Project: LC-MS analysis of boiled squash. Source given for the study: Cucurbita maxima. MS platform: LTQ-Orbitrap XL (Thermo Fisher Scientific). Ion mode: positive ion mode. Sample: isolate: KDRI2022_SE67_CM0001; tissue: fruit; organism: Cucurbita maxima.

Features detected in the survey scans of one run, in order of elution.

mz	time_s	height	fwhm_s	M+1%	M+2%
559.136	2069	1.9e6	12	35	6
877.354	2069	1.3e6	15	55	15
537.154	2069	1.2e6	9	34	5
269.086	2072	6.0e5	15	17	50
269.088	2072	5.4e5	15	19	55
318.300	2086	2.0e6	10	20	2
298.274	2089	6.1e5	8	18	-
409.162	2199	8.9e5	13	21	2
387.180	2199	7.6e5	10	24	-
404.207	2199	6.4e5	10	24	-
249.206	2201	5.5e6	20	13	1
294.264	2201	2.0e6	18	16	1
266.232	2201	1.4e6	18	13	1
271.188	2202	4.1e6	20	14	1
476.277	2276	1.4e6	10	25	2
518.324	2315	5.9e5	11	29	3
518.324	2358	1.6e6	11	27	3
478.293	2381	6.9e5	11	25	2
288.253	2416	1.2e6	13	19	1
478.293	2423	2.7e6	11	25	2
599.409	2452	9.8e5	11	43	8
520.340	2489	9.9e5	13	26	3
454.293	2494	5.9e5	13	22	3
778.538	2530	1.6e6	199	-	-
170.096	2530	6.1e5	8	12	-
213.148	2536	5.5e5	11	11	-
520.340	2541	2.3e6	14	28	3
779.542	2542	8.1e5	198	-	-
454.293	2549	4.2e6	13	22	2
540.612	2562	1.5e6	937	-	-
583.414	2566	3.8e6	13	43	9
540.946	2566	1.3e6	929	53	-
480.308	2624	6.9e5	13	22	2
613.483	2648	2.4e6	65	42	-
959.570	2648	1.6e6	70	58	-
200.201	2653	6.7e5	13	13	-
954.615	2656	1.5e6	57	57	17
235.184	2676	6.0e5	5	6	-
1118.684	2715	1.4e6	49	57	22
615.498	2725	2.5e6	51	40	8
1123.640	2725	1.5e6	59	67	-
757.557	2725	1.0e6	170	-	-
1101.696	2725	5.6e5	1377	-	-
1101.658	2725	5.4e5	48	65	22
783.573	2737	4.2e6	258	-	-
756.554	2737	2.0e6	193	-	-
496.340	2758	1.9e6	24	24	-
782.569	2770	8.9e6	242	-	-
784.576	2771	1.1e6	242	17	-
522.355	2776	5.4e5	21	27	4
780.554	2801	2.7e6	186	-	-
781.557	2807	1.3e6	186	-	-
601.425	2867	1.5e6	37	41	9
804.552	2867	1.4e6	238	51	12
522.355	2902	6.6e5	43	28	3
425.214	2958	1.1e6	11	20	2
144.982	2958	5.3e5	177	-	-
511.209	2978	1.8e6	9	33	5
284.295	2978	1.2e6	28	-	-
144.982	2988	6.1e5	12	3	-
639.402	2998	2.0e6	36	46	9
280.263	3103	1.8e6	12	20	2
961.586	3116	2.8e6	50	57	17
956.631	3116	1.6e6	45	54	17
607.291	3116	8.2e5	22	40	-
615.498	3124	3.3e6	28	44	9
885.553	3127	6.3e5	126	-	-
379.038	3145	2.1e6	490	7	33
380.032	3146	4.1e6	382	17	10
308.000	3146	7.6e5	425	11	85
617.514	3165	6.7e5	28	45	8
1120.700	3169	6.0e5	28	53	-
1126.659	3171	9.1e5	37	37	10
554.176	3181	7.5e5	9	28	22
144.982	3185	9.5e5	29	-	-
144.982	3197	8.7e5	17	-	-
639.402	3214	3.9e6	20	45	9
144.982	3214	1.1e6	18	-	-
600.413	3215	7.0e5	37	18	-
599.409	3220	1.7e6	37	-	-
144.982	3224	1.0e6	17	-	-
623.407	3232	5.9e5	30	43	9
585.430	3235	1.3e6	19	42	9
583.415	3235	1.2e6	17	-	-
584.421	3235	7.8e5	16	-	-
144.982	3257	1.0e6	17	-	-
144.982	3273	1.1e6	23	-	-
613.483	3289	1.2e6	19	41	8
797.517	3291	8.5e6	24	50	14
792.562	3291	8.2e5	22	47	13
256.263	3304	7.0e5	14	14	-
1121.623	3321	3.5e6	26	64	23
613.483	3323	8.7e5	23	41	8
1116.668	3324	6.3e5	26	71	23
591.260	3329	2.0e6	12	38	6
925.271	3329	8.0e5	35	-	-
282.279	3334	2.5e6	17	19	2
929.225	3334	2.4e6	47	90	-
924.270	3334	1.1e6	35	-	-
932.223	3334	8.2e5	43	-	-
